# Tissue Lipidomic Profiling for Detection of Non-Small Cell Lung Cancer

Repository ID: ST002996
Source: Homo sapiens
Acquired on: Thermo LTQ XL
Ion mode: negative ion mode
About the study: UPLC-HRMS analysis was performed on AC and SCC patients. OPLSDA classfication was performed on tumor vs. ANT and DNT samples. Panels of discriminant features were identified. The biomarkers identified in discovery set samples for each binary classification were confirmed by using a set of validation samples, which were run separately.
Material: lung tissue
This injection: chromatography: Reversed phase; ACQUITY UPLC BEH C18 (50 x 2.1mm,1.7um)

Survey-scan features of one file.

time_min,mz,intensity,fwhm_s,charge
5.20,181.0143,7.5e5,72,-
5.24,812.5440,8.8e5,11,1
5.30,231.9307,2.5e6,6,-
5.30,762.5025,1.6e6,21,1
5.30,187.9406,1.5e6,6,-
5.30,862.5418,6.5e5,22,1
5.39,763.5599,1.6e6,19,1
5.41,758.4964,2.1e6,36,1
5.41,145.9981,7.6e5,13,-
5.43,118.0030,1.1e6,19,-
5.47,788.5448,1.5e6,16,1
5.51,850.5591,1.0e7,16,1
5.55,738.5069,1.2e6,29,1
5.58,876.5744,1.9e6,14,1
5.58,902.5901,8.4e5,14,1
5.62,133.9980,6.3e5,15,-
5.69,554.4777,2.8e6,10,1
5.69,622.4656,6.8e5,7,1
5.69,112.9839,6.1e5,13,-
5.75,745.5019,3.9e7,33,1
5.75,750.5281,2.9e7,14,1
5.75,771.5170,2.7e7,25,1
5.79,747.5650,9.1e7,16,1
5.79,687.5416,2.2e6,14,1
5.79,791.5905,8.9e5,13,1
5.81,871.5321,5.0e6,10,1
5.85,784.5119,4.6e6,15,1
5.85,648.4807,1.2e6,17,1
5.85,843.5383,9.7e5,9,1
5.85,124.9976,7.1e5,14,-
5.87,721.5014,1.1e7,13,1
5.87,580.4935,3.4e6,16,1
5.87,869.5532,2.0e6,10,1
5.87,707.4853,1.2e6,11,1
5.90,773.5327,4.0e7,33,1
5.92,826.5595,6.1e7,17,1
5.92,747.5160,3.7e7,16,1
5.92,906.6148,1.1e6,18,1
5.94,797.5328,9.1e6,17,1
5.94,762.5064,7.3e6,15,1
5.94,733.5019,1.9e6,13,1
5.94,133.0127,6.2e5,17,-
5.96,112.9841,9.5e5,14,-
5.96,674.5123,6.2e5,13,1
5.98,783.5190,7.9e5,11,-
6.04,852.5746,1.8e7,16,1
6.04,124.9977,1.1e6,26,1
6.04,847.5320,9.1e5,14,1
6.06,776.5436,2.7e7,25,1
6.06,909.5483,4.2e6,11,1
6.06,788.5217,3.5e6,16,1
6.11,145.9981,7.0e5,39,1
6.15,878.5902,2.4e6,24,1
6.15,133.0126,8.1e5,10,-
6.17,834.5277,2.5e7,13,-
6.17,112.9839,7.5e5,79,-
6.23,802.5597,7.1e7,21,1
6.23,759.5180,1.9e6,11,-
6.23,742.5382,6.8e5,12,1
6.23,846.5865,6.6e5,22,1
6.26,821.5324,2.2e6,10,-
6.28,809.5168,4.0e6,14,-
6.30,835.5321,2.1e7,23,1
6.30,133.9980,6.3e5,68,-
6.32,744.5620,2.0e6,16,1
6.34,828.5745,2.3e7,36,1
6.38,734.4975,6.7e5,34,1
6.40,885.5496,1.2e8,30,1
6.40,721.5014,1.8e7,17,1
6.40,911.5632,2.7e6,25,1
6.43,749.5794,7.1e6,20,1
6.50,145.9980,8.3e5,54,-
6.52,738.5067,9.0e6,20,1
6.52,568.4934,1.7e6,17,1
6.58,747.5170,3.2e7,35,-
6.58,764.5202,7.7e6,24,1
6.60,797.5322,3.2e6,31,1
6.62,810.5648,5.5e6,18,1
6.65,760.5123,4.1e6,47,1
6.68,764.5474,3.5e6,18,1
6.68,761.5800,2.2e6,23,1
6.72,836.5808,1.4e6,19,1
6.74,810.5279,1.9e7,40,1
6.74,837.5433,2.7e6,55,1
6.75,746.5116,1.1e7,22,-
6.75,791.5664,1.1e6,30,1
6.79,861.5484,1.9e7,30,1
6.81,714.5068,5.3e6,24,1
6.81,772.5268,3.5e6,22,-
6.81,790.5629,2.6e6,28,-
6.81,840.5735,2.5e6,13,1
6.81,231.9306,5.7e5,5,-
6.90,118.0030,1.3e6,26,-
6.95,773.5324,1.7e7,51,1
6.95,740.5224,6.0e6,33,1
6.95,812.5796,5.5e6,19,1
6.97,838.5948,6.7e6,19,1
6.99,786.5636,1.3e6,18,1
7.08,118.0030,1.0e6,11,-
7.11,816.5745,2.3e6,22,1
7.14,854.5901,5.5e6,25,1
7.16,878.5902,2.5e6,21,1
7.26,880.6040,1.4e6,23,1
7.28,786.5279,1.4e7,53,1
7.28,788.5795,1.5e6,18,1
7.28,118.0030,1.1e6,49,-
7.28,191.0185,7.4e5,52,-
7.28,133.9980,5.7e5,29,1
7.31,814.5942,1.2e6,16,1
7.43,722.5123,4.0e7,25,1
7.45,582.5094,3.8e7,12,1
7.45,536.5028,1.1e6,12,1
7.52,599.4994,1.2e6,18,-
7.55,748.5268,2.3e7,29,-
7.55,572.4802,3.4e6,17,1
7.55,112.9838,1.1e6,39,-
7.57,887.5633,1.5e7,14,1
7.57,650.4966,5.7e6,14,1
7.59,778.5598,8.7e7,25,1
7.59,752.5202,9.5e5,15,1
7.59,718.5373,8.1e5,21,-
7.59,133.0126,6.9e5,52,-
7.65,749.5311,1.3e7,31,1
7.65,849.5475,8.4e5,14,-
7.65,899.5632,7.2e5,14,1
7.67,836.5427,8.8e6,19,1
7.67,744.5175,1.6e6,17,1
7.67,735.5178,8.1e5,22,-
7.72,812.5436,4.1e7,18,1
7.77,804.5750,4.8e7,28,1
7.77,775.5476,1.4e7,22,1
7.79,854.5903,2.3e7,26,1
7.79,775.5959,4.3e6,29,1
7.79,698.5119,3.1e6,17,1
7.79,880.6054,1.2e6,29,1
7.79,702.5434,7.9e5,12,1
7.79,824.5441,6.4e5,82,-
7.81,790.5372,3.8e6,19,1
7.81,761.5348,2.7e6,16,1
7.81,725.5309,1.1e6,34,1
7.81,800.5474,9.0e5,34,-
7.83,913.5794,4.0e6,18,1
7.83,801.5620,6.9e5,30,-
7.89,792.5500,1.2e6,24,1
7.89,827.6262,6.0e5,19,1
7.96,581.5250,5.6e5,19,-
8.04,838.5589,1.9e7,21,1
8.13,830.5908,3.5e7,26,1
8.20,124.9976,1.2e6,59,-
8.20,112.9839,1.1e6,32,-
8.20,145.9980,6.9e5,8,-
8.22,118.0030,1.0e6,12,-
8.24,736.5274,2.7e6,38,1
8.24,792.5772,1.0e6,16,1
8.24,652.5123,7.8e5,14,1
8.26,133.9980,7.3e5,14,1
8.26,690.5068,6.1e5,25,1
8.28,118.0030,1.1e6,13,-
8.37,863.5640,9.3e6,32,1
8.39,762.5284,1.0e6,30,1
8.47,793.5544,7.8e5,22,-
8.47,718.5294,6.9e5,30,1
8.47,777.6095,5.6e5,27,-
8.53,889.5792,1.0e6,32,1
8.54,766.5383,3.1e7,27,1
8.54,716.5225,5.8e6,30,1
8.54,792.5505,1.8e6,20,-
8.54,596.5250,7.6e5,20,-
8.60,584.5250,3.0e6,23,1
8.62,775.5480,1.2e7,32,1
8.66,788.5444,6.9e7,33,1
8.66,762.5643,3.1e6,28,1
8.66,145.9980,7.7e5,8,-
8.68,838.5960,6.5e5,22,1
8.70,792.5779,1.8e6,20,1
8.72,856.6053,5.1e6,25,1
8.74,774.5427,4.4e6,21,-
8.74,118.0030,1.1e6,12,-
8.74,145.9981,8.7e5,5,-
8.83,818.5905,1.6e6,27,-
8.83,815.5622,1.5e6,49,1
8.83,231.9305,7.6e5,5,-
8.85,742.5382,1.3e7,22,1
8.89,814.5589,2.9e6,51,-
8.89,802.5589,1.7e6,45,1
8.89,819.5937,7.2e5,22,1
8.91,764.5797,4.4e6,25,1
8.97,133.9980,5.6e5,12,-
9.01,790.5954,5.4e6,25,1
9.01,118.0030,1.1e6,13,-
9.01,191.0185,7.7e5,97,-
9.08,840.6113,1.1e6,22,1
9.14,118.0030,1.1e6,14,-
9.14,816.6112,5.7e5,43,1
9.30,792.5499,9.2e5,29,1
9.30,112.9839,7.9e5,9,1
9.33,882.6214,1.5e6,24,-
9.39,118.0030,1.0e6,24,-
9.39,883.6248,8.6e5,23,-
9.39,674.5118,6.2e5,26,1
9.43,112.9839,7.4e5,14,-
9.45,768.5533,3.7e6,31,1
9.45,777.5623,2.7e6,38,-
9.47,750.5437,2.4e7,24,1
9.49,700.5278,9.9e6,24,1
9.53,775.9503,1.2e6,23,2
9.82,118.0030,1.0e6,8,-
9.82,133.9980,5.8e5,6,-
9.84,627.5307,6.2e5,37,1
9.86,806.5905,1.2e7,23,1
9.86,610.5405,3.9e6,22,1
9.86,678.5278,1.4e6,19,1
9.86,600.5119,1.0e6,26,1
9.86,145.9980,6.6e5,9,-
9.89,726.5432,2.7e6,48,-
9.95,803.6268,4.2e6,29,1
9.95,727.5466,1.3e6,45,-
10.03,118.0030,1.1e6,16,-
10.05,832.6063,1.5e7,28,1
10.07,855.6584,1.1e7,30,1
10.07,794.5692,4.8e6,23,1
10.09,145.9981,6.8e5,40,-
10.09,133.9980,6.2e5,27,-
10.15,829.6426,1.8e6,55,1
10.17,662.5720,6.7e5,28,-
10.26,859.6251,7.0e5,41,-
10.28,118.0030,9.8e5,14,-
10.28,688.5875,8.0e5,39,1
10.32,858.6218,1.2e6,46,-
10.40,118.0030,8.7e5,6,-
10.63,609.5566,1.1e6,23,1
10.67,112.9839,1.1e6,64,-
10.77,744.5543,1.2e7,29,1
10.77,118.0031,9.4e5,168,-
10.77,145.9981,5.7e5,15,-
10.95,842.5906,1.9e6,37,1
10.99,145.9981,5.9e5,12,-
11.06,816.5750,1.8e6,38,1
11.06,843.6593,1.1e6,50,1
11.10,770.5693,7.2e5,52,-
11.24,778.5760,3.2e6,32,1
11.34,817.6433,7.4e5,32,-
11.44,112.9839,1.2e6,48,-
11.56,792.6114,7.3e5,32,1
11.96,112.9839,1.5e6,56,-
12.17,728.5590,2.4e6,45,1
12.39,776.9583,9.3e5,24,2
12.53,145.9981,6.1e5,111,-
12.59,857.6748,2.1e7,38,1
12.65,124.9976,1.3e6,57,-
12.65,732.5749,1.2e6,51,1
12.82,706.5592,1.7e6,23,1
12.82,112.9839,1.4e6,23,-
12.86,638.5719,2.4e6,42,-
12.92,639.5752,1.0e6,42,1
12.98,758.5904,5.1e6,31,1
13.11,112.9839,1.3e6,11,-
13.13,680.5743,2.0e6,34,1
13.13,707.5929,1.6e6,33,-
13.22,708.5960,7.5e5,33,-
13.24,682.5722,7.7e5,34,-
13.28,664.5875,2.5e6,30,1
13.28,118.0030,8.0e5,21,-
13.30,690.6034,1.1e7,37,1
13.30,883.6896,7.0e5,26,1
13.32,831.6585,1.0e7,52,1
13.34,844.6434,1.3e6,12,1
13.34,922.6566,7.0e5,10,1
13.39,854.6712,8.3e6,12,1
13.39,798.6004,9.3e5,17,1
13.41,828.6557,6.1e6,11,1
13.41,772.5844,1.5e6,11,1
13.41,885.5483,1.4e6,26,1
13.41,816.5744,1.2e6,32,1
13.41,637.5876,9.8e5,11,1
13.41,818.6272,7.7e5,11,1
13.41,830.5897,7.3e5,25,1
13.41,822.6001,6.3e5,10,1
13.43,860.6906,2.9e6,12,1
13.43,870.6214,2.8e6,19,1
13.45,833.6685,2.4e6,22,1
13.48,844.6059,6.8e6,16,1
13.48,788.5434,6.4e6,42,1
13.48,871.6911,2.5e6,12,1
13.48,766.5378,8.2e5,33,1
13.48,896.6389,6.9e5,13,1
13.48,838.5587,5.9e5,39,1
13.50,678.6031,3.7e6,14,1
13.50,842.5899,1.2e6,30,1
13.50,750.5430,1.1e6,40,1
13.50,710.6300,9.9e5,9,1
13.50,806.6002,7.7e5,17,-
13.52,845.6743,2.0e7,10,1
13.54,652.5876,1.9e6,9,1
13.54,810.5273,6.4e5,37,1
13.54,786.5276,6.0e5,32,-
13.58,922.6915,1.2e6,11,1
13.58,746.5913,6.3e5,12,1
13.59,640.5875,5.8e5,18,1
13.61,832.6175,2.2e6,10,1
13.61,776.9580,9.2e5,33,2
13.61,896.6744,6.2e5,10,1
13.61,812.5426,6.1e5,40,-
13.63,875.6846,8.1e5,10,1
13.65,806.6060,1.4e6,13,1
13.65,756.5899,1.2e6,12,1
13.65,898.6885,6.8e5,12,1
13.68,1180.7922,2.0e6,9,1
13.68,782.6059,8.9e5,16,1
13.70,842.6712,3.7e6,9,1
13.70,676.6239,2.0e6,10,1
13.72,650.6083,1.5e6,10,1
13.72,808.6214,9.1e5,12,1
13.74,885.7049,1.9e6,12,1
13.74,858.6239,5.7e5,17,1
13.78,709.6089,1.7e6,18,1
13.80,692.6193,6.4e7,11,1
13.80,859.6903,6.1e7,11,1
13.80,760.6058,9.0e6,14,1
13.80,682.5900,3.7e6,15,1
13.80,1018.7397,1.5e6,11,1
13.80,927.6769,1.2e6,17,1
13.80,646.6121,9.8e5,11,1
13.80,799.6660,8.5e5,11,1
13.82,124.9976,1.2e6,72,-
13.84,666.6033,1.7e7,9,1
13.84,734.5902,3.2e6,10,1
13.84,872.6815,1.8e6,9,1
13.84,718.6341,1.5e6,9,1
13.84,656.5741,1.1e6,12,1
13.89,826.6318,6.3e5,16,1
13.91,118.0030,7.6e5,27,-
13.91,771.6373,6.0e5,10,1
13.93,800.6159,8.8e5,11,1
13.95,856.6873,1.0e7,10,1
13.98,924.6721,8.8e5,9,1
14.00,872.6375,2.1e6,24,1
14.00,664.6236,6.9e5,11,1
14.04,706.6345,1.2e6,15,1
14.06,873.7065,2.3e6,11,1
14.09,680.6190,8.8e6,10,1
14.09,748.6059,2.1e6,11,1
14.09,112.9839,1.5e6,12,-
14.09,670.5902,9.8e5,10,1
14.09,118.0030,6.8e5,23,-
14.09,669.6223,6.7e5,15,1
14.09,712.6461,6.0e5,10,1
14.09,697.6094,5.6e5,12,1
14.13,710.6319,7.4e5,10,-
14.13,810.6372,7.2e5,12,1
14.13,784.6211,5.7e5,11,1
14.23,678.6396,2.1e6,10,1
14.23,112.9839,1.9e6,12,-
14.27,720.6501,9.2e5,11,1
14.32,694.6352,2.6e7,9,1
14.32,762.6217,4.7e6,16,1
14.32,684.6061,3.7e6,11,1
14.32,711.6248,1.8e6,14,1
14.32,887.7212,9.4e5,11,1
14.34,983.7306,6.1e5,10,1
14.34,1009.7460,5.7e5,11,1
14.36,828.6478,9.8e5,9,1
14.53,708.6501,9.7e5,10,1
14.57,764.6356,1.1e6,16,1
14.57,697.6534,1.1e6,13,1
14.63,118.0031,5.8e5,108,-
14.72,112.9839,2.4e6,26,-
14.85,112.9840,2.6e6,12,-
14.85,248.9597,2.3e6,10,1
15.64,181.0705,7.1e5,12,1
15.76,112.9840,2.2e6,32,-
15.98,170.8319,1.3e6,24,1
15.98,181.0705,9.0e5,10,1
15.98,168.8349,8.8e5,23,-
16.00,112.9840,3.3e6,10,-
16.81,112.9840,3.0e6,20,-
17.33,112.9840,2.8e6,18,-
17.55,112.9840,2.7e6,7,-
17.82,112.9840,2.5e6,6,-
